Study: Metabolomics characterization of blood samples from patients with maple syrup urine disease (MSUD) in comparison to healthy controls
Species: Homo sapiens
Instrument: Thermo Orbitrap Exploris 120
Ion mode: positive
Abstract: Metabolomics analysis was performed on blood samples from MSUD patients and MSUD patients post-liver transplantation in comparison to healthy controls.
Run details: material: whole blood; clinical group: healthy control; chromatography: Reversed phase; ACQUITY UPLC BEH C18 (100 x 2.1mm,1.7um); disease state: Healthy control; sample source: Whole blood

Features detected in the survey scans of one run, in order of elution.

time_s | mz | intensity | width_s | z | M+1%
97 | 785.9730 | 6.6e5 | 2 | - | -
97 | 694.6031 | 5.9e5 | 2 | - | -
97 | 457.1974 | 5.8e5 | 4 | - | -
97 | 444.1713 | 4.9e5 | 3 | - | -
97 | 507.2067 | 4.8e5 | 2 | - | -
97 | 678.5719 | 4.8e5 | 1 | - | -
97 | 922.0251 | 4.7e5 | 2 | - | -
97 | 330.6615 | 4.6e5 | 2 | - | -
97 | 437.7015 | 4.0e5 | 2 | - | -
97 | 462.6919 | 3.3e5 | 1 | - | -
97 | 617.5365 | 3.3e5 | 2 | - | -
97 | 922.3602 | 3.2e5 | 2 | - | -
97 | 588.3151 | 3.0e5 | 1 | - | -
98 | 687.8520 | 1.4e6 | 2 | - | -
98 | 785.8304 | 8.3e5 | 2 | - | -
98 | 786.1163 | 8.0e5 | 2 | - | -
98 | 687.6011 | 7.9e5 | 3 | 2 | 96
98 | 794.5473 | 6.0e5 | 3 | - | -
98 | 618.2053 | 6.0e5 | 2 | - | -
98 | 612.6233 | 5.7e5 | 2 | - | -
98 | 482.1880 | 5.7e5 | 2 | - | -
98 | 618.3301 | 5.7e5 | 2 | - | -
98 | 506.1983 | 4.8e5 | 3 | 2 | 52
98 | 435.1663 | 4.6e5 | 3 | - | -
98 | 438.1899 | 4.4e5 | 3 | - | -
98 | 433.1695 | 3.2e5 | 4 | - | -
98 | 465.1949 | 3.0e5 | 3 | - | -
98 | 422.1284 | 1.1e6 | 2 | 2 | 52
98 | 687.7265 | 9.9e5 | 2 | 2 | 52
98 | 498.2011 | 7.8e5 | 3 | 2 | 44
98 | 483.1958 | 6.6e5 | 4 | 2 | 49
98 | 753.9599 | 5.6e5 | 2 | - | -
98 | 428.1944 | 5.3e5 | 2 | - | -
98 | 753.8172 | 4.8e5 | 2 | - | -
98 | 754.1031 | 4.4e5 | 1 | - | -
98 | 338.6589 | 3.7e5 | 1 | - | -
98 | 753.6732 | 3.3e5 | 1 | - | -
98 | 469.1978 | 2.4e5 | 1 | - | -
98 | 449.2000 | 1.3e6 | 3 | - | -
98 | 241.2036 | 7.9e5 | 2 | - | -
